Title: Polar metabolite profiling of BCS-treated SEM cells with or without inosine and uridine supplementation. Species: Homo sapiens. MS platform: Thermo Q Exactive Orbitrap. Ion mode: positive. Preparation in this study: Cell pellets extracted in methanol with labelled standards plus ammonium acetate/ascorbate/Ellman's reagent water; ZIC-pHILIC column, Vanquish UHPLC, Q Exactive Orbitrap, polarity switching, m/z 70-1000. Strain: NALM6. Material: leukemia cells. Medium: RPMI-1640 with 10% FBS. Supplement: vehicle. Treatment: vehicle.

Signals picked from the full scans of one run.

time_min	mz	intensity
5.39	113.023	8.9e4
5.39	227.102	8.4e4
5.39	815.696	8.1e4
5.39	836.613	7.2e4
5.39	108.044	6.9e4
5.39	183.102	6.3e4
5.39	126.055	6.1e4
5.41	516.038	1.2e5
5.41	379.973	6.8e4
5.41	214.071	6.3e4
5.41	191.143	5.4e4
5.43	155.045	8.7e4
5.43	544.034	7.8e4
5.43	163.148	5.3e4
5.45	148.097	4.1e5
5.45	119.085	1.4e5
5.45	130.164	9.1e4
5.45	138.076	8.1e4
5.47	280.162	9.2e4
5.47	658.509	8.4e4
5.47	160.097	8.0e4
5.47	476.306	7.5e4
5.47	308.279	7.2e4
5.47	172.116	7.2e4
5.49	104.071	4.3e5
5.49	425.287	2.1e5
5.49	232.081	1.5e5
5.49	396.094	1.2e5
5.49	237.169	9.2e4
5.49	278.087	7.7e4
5.51	118.090	1.2e5
5.51	143.081	1.2e5
5.51	74.060	1.1e5
5.51	414.029	9.7e4
5.51	320.078	7.3e4
5.51	362.157	7.1e4
5.51	489.361	7.0e4
5.51	187.108	6.7e4
5.51	458.307	6.4e4
5.53	158.118	1.5e5
5.53	90.055	1.4e5
5.53	153.091	7.7e4
5.53	745.557	6.1e4
5.53	736.574	5.4e4
5.55	142.123	1.8e5
5.55	502.244	1.1e5
5.55	312.126	6.3e4
5.57	155.154	1.7e5
5.57	211.180	9.0e4
5.57	123.092	7.8e4
5.57	232.154	7.5e4
5.59	130.086	4.2e5
5.59	279.071	8.6e4
5.59	170.081	6.4e4
5.59	484.254	6.3e4
5.61	156.029	2.9e5
5.61	146.045	2.6e5
5.61	233.065	1.6e5
5.61	164.055	1.2e5
5.61	294.082	1.1e5
5.61	250.092	1.1e5
5.61	277.055	8.3e4
5.61	230.066	8.0e4
5.61	291.253	7.8e4
5.61	146.154	7.6e4
5.61	418.939	7.3e4
5.61	155.045	6.1e4
5.61	709.492	5.8e4
5.61	282.116	5.4e4
5.62	275.074	1.1e5
5.62	160.018	7.2e4
5.64	152.057	5.8e5
5.64	215.066	1.1e5
5.64	191.066	1.1e5
5.64	232.043	9.6e4
5.66	182.190	4.8e5
5.66	691.995	1.3e5
5.66	172.060	6.6e4
5.68	210.061	4.2e5
5.68	156.102	2.8e5
5.68	185.165	2.5e5
5.70	123.097	2.8e5
5.72	116.066	4.8e5
5.72	170.096	1.5e5
5.72	520.073	1.0e5
5.72	76.088	7.3e4
5.72	194.085	7.1e4
5.72	432.280	6.5e4
5.72	518.257	6.1e4
5.74	428.084	3.1e5
5.74	134.118	2.2e5
5.74	448.976	1.2e5
5.74	138.091	8.5e4
5.74	118.090	6.8e4
5.74	310.230	6.1e4
5.74	191.143	5.2e4
5.76	116.037	5.0e5
5.76	116.054	1.5e5
5.76	188.128	1.2e5
5.76	186.124	9.5e4
5.76	84.620	8.7e4
5.76	404.308	7.1e4
5.78	241.154	7.7e5
5.78	290.268	1.1e5
5.78	199.144	9.0e4
5.78	160.097	8.5e4
5.80	173.165	3.5e5
5.80	116.062	2.0e5
5.80	418.932	1.1e5
5.80	304.066	8.1e4
5.80	160.130	6.1e4
5.82	410.073	4.0e5
5.82	203.175	1.1e5
5.82	203.062	1.1e5
5.82	109.076	1.0e5
5.82	161.128	9.0e4
5.82	216.196	7.9e4
5.82	336.310	7.8e4
5.82	90.659	6.7e4
5.82	272.185	6.4e4
5.84	132.138	3.3e5
5.86	128.143	3.6e5
5.86	242.222	2.3e5
5.86	116.060	1.4e5
5.86	331.209	1.0e5
5.86	280.162	8.3e4
5.86	84.620	7.2e4
5.87	116.081	1.5e5
5.87	696.950	9.2e4
5.87	254.107	9.2e4
5.87	556.441	7.2e4
5.87	350.157	6.9e4
5.89	501.390	3.0e5
5.89	359.254	2.4e5
5.89	136.022	2.4e5
5.89	166.123	1.3e5
5.89	534.379	1.2e5
5.89	128.107	9.8e4
5.89	133.079	9.6e4
5.89	112.087	6.6e4
5.89	71.073	6.2e4
5.89	112.076	5.7e4
5.91	544.015	4.7e5
5.91	242.124	4.1e5
5.91	512.043	1.7e5
5.91	451.936	1.7e5
5.91	421.960	1.5e5
5.91	343.259	1.4e5
5.91	119.085	1.2e5
5.91	305.268	9.9e4
5.91	108.044	9.5e4
5.91	171.185	8.5e4
5.91	87.623	6.5e4
5.91	445.335	5.6e4
5.93	117.068	7.7e5
5.93	157.097	3.6e5
5.93	506.257	1.6e5
5.93	274.274	1.0e5
5.93	489.361	9.9e4
5.93	506.348	9.4e4
5.93	196.133	8.5e4
5.93	432.280	8.0e4
5.93	658.509	7.4e4
5.93	796.540	7.1e4
5.93	277.199	6.0e4
5.93	262.091	6.0e4
5.93	435.219	5.7e4
5.95	75.076	8.2e5
5.95	121.081	5.5e5
5.95	157.170	5.3e5
5.95	778.515	3.3e5
5.95	518.369	2.2e5
5.95	118.123	1.8e5
5.95	141.139	1.3e5
5.95	124.039	9.3e4
5.95	846.903	8.9e4
5.95	854.886	8.5e4
5.95	333.300	6.7e4
5.95	456.917	6.3e4
5.97	852.887	2.5e5
5.97	466.907	2.5e5
5.97	514.314	1.4e5
5.97	496.939	1.2e5
5.97	152.034	1.1e5
5.97	545.018	1.1e5
5.97	709.491	8.2e4
5.97	90.658	7.5e4
5.97	308.279	7.4e4
5.97	367.268	7.1e4
5.97	269.211	6.8e4
5.99	836.913	8.6e5
5.99	230.186	3.3e5
5.99	71.069	3.2e5
5.99	459.975	3.1e5
5.99	440.943	2.0e5
5.99	172.152	2.0e5
5.99	159.149	1.8e5
5.99	452.929	1.2e5
5.99	929.986	9.6e4
5.99	378.169	7.6e4
5.99	395.356	5.7e4
6.01	229.154	2.8e5
6.01	116.079	2.1e5
6.01	116.084	1.6e5
6.01	874.899	6.9e4
6.01	101.071	4.8e4
6.03	428.084	1.6e5
6.03	181.028	1.4e5
6.03	261.131	1.4e5
6.03	146.165	1.2e5
6.03	461.972	9.3e4
6.03	155.045	7.3e4
6.05	116.077	4.9e5
6.05	206.077	2.6e5
6.05	163.111	1.2e5
6.05	460.977	1.0e5
6.05	808.583	7.0e4
6.05	775.603	6.7e4
6.07	143.154	3.0e5
6.07	90.547	2.6e5
6.07	185.165	1.9e5
6.07	830.906	1.7e5
6.07	459.988	1.1e5
6.07	199.001	1.1e5
6.07	90.659	8.5e4
6.07	477.369	6.8e4
6.09	159.113	1.7e5
6.09	501.002	1.6e5
6.09	114.128	1.1e5
6.11	367.005	4.1e5
6.11	141.066	2.9e5
6.11	101.107	1.7e5
6.12	188.055	2.4e5
6.12	124.024	1.8e5
6.14	228.086	5.4e5
6.14	410.073	4.6e5
6.14	90.091	4.5e5
6.14	205.082	3.0e5
6.14	116.078	2.9e5
6.14	306.081	1.7e5
6.14	445.382	1.5e5
6.14	262.128	1.4e5
6.14	304.150	1.3e5
6.14	213.160	1.0e5
6.16	116.103	6.1e5
6.16	129.139	1.8e5
6.16	117.077	1.4e5
6.16	428.384	1.4e5
6.16	168.150	1.2e5
6.16	286.248	1.1e5
6.18	710.997	1.9e5
6.18	311.037	1.2e5
6.18	187.071	1.2e5
6.18	401.070	9.9e4
6.18	353.324	9.2e4
6.20	164.092	1.5e5
6.20	299.037	1.4e5
6.20	324.092	1.3e5
6.20	281.113	1.1e5
6.20	170.081	1.0e5
6.22	116.105	4.5e5
6.22	447.055	3.3e5
6.22	327.032	1.8e5
6.22	155.010	1.8e5
6.22	630.048	1.5e5
6.22	259.044	1.5e5
6.22	423.092	1.4e5
6.22	106.050	1.3e5
6.22	230.113	1.2e5
6.24	301.052	5.6e5
6.24	457.303	4.1e5
6.24	681.029	3.2e5
6.24	157.061	2.7e5
6.24	278.123	2.7e5
6.24	708.488	2.4e5
6.24	189.123	2.1e5
6.24	178.134	1.9e5
6.24	462.092	1.9e5
6.24	84.508	1.5e5
6.24	127.050	1.3e5
6.24	176.092	1.2e5
6.24	135.092	1.1e5
6.24	284.134	1.0e5
6.26	384.153	7.4e5
6.26	233.065	6.4e5
6.26	187.108	6.3e5
6.26	217.118	4.7e5
6.26	261.144	4.2e5
6.26	485.070	3.4e5
6.26	217.082	3.2e5
6.26	786.163	2.4e5
6.26	480.115	2.2e5
6.26	344.133	1.8e5
6.26	258.108	1.6e5
6.26	354.103	1.4e5
6.26	391.086	1.3e5
6.26	571.108	1.3e5
6.26	117.077	1.3e5
6.26	215.055	1.2e5
6.26	191.111	1.1e5
6.26	385.074	1.1e5
6.26	317.086	1.1e5
6.26	397.074	1.0e5
6.28	555.112	6.8e5
6.28	244.094	5.5e5
6.28	141.018	4.1e5
6.28	538.005	4.1e5
6.28	189.087	3.0e5
6.28	241.117	3.0e5
6.28	182.048	2.8e5
6.28	190.107	2.6e5
6.28	554.116	2.4e5
6.28	462.162	1.8e5
6.28	203.103	1.7e5
6.28	345.080	1.6e5
6.28	357.081	1.3e5
6.28	71.012	1.2e5
6.28	267.047	1.2e5
6.28	435.208	1.1e5
6.28	115.123	1.1e5
6.28	273.038	1.1e5
6.30	463.088	7.9e5
6.30	382.134	3.6e5
6.30	206.102	3.2e5
6.30	347.097	2.6e5
6.30	173.044	2.5e5
6.30	271.061	2.5e5
6.30	288.076	2.4e5
6.30	326.084	2.3e5
6.30	277.055	1.7e5
6.30	156.065	1.7e5
6.30	184.060	1.6e5
6.30	290.269	1.5e5
6.30	244.081	1.3e5
6.30	452.136	1.3e5
6.30	190.071	1.3e5
6.30	518.257	1.2e5
6.30	368.315	1.2e5
6.32	119.049	6.4e5
6.32	209.044	4.8e5
6.32	424.089	4.7e5
6.32	149.044	4.6e5
6.32	173.081	4.2e5
6.32	183.029	3.8e5
6.32	441.103	3.6e5
6.32	142.096	3.5e5
6.32	113.023	3.4e5
6.32	87.044	3.4e5
6.32	533.131	3.3e5
6.32	812.615	3.0e5
6.32	251.185	2.8e5
6.32	453.173	2.4e5
6.32	515.120	2.3e5
6.32	308.133	2.3e5
6.32	185.044	2.3e5
6.32	129.064	2.2e5
6.32	103.039	2.0e5
6.32	377.088	2.0e5
6.32	349.039	1.8e5
6.32	428.384	1.6e5
6.32	179.034	1.5e5
6.32	242.066	1.3e5
6.32	506.257	1.3e5
6.32	335.037	8.9e4
6.34	156.075	7.2e5
6.34	367.049	7.1e5
6.34	147.044	6.9e5
6.34	171.075	4.1e5
6.34	144.096	3.5e5
6.34	394.170	2.5e5
6.34	720.588	2.3e5
6.34	362.085	2.2e5
6.34	91.054	2.0e5
6.34	151.096	1.9e5
6.34	322.132	1.9e5
6.34	167.034	1.8e5
6.34	187.126	1.7e5
6.34	97.028	1.6e5
6.34	129.092	1.6e5
6.34	500.082	1.6e5
6.34	181.049	1.4e5
6.34	614.482	1.2e5
6.36	323.108	4.7e5
6.36	301.032	4.5e5
6.36	116.038	4.3e5
6.36	309.227	3.5e5
6.36	744.589	3.2e5
6.36	263.095	2.6e5
6.36	450.170	2.5e5
6.36	198.089	2.2e5
6.36	386.169	2.1e5
6.36	703.010	2.0e5
6.36	366.053	1.8e5
6.36	390.139	1.8e5
6.36	73.028	1.7e5
6.36	350.326	1.7e5
6.36	71.013	1.7e5
6.36	194.113	1.5e5
6.36	158.096	1.5e5
6.36	203.055	1.3e5
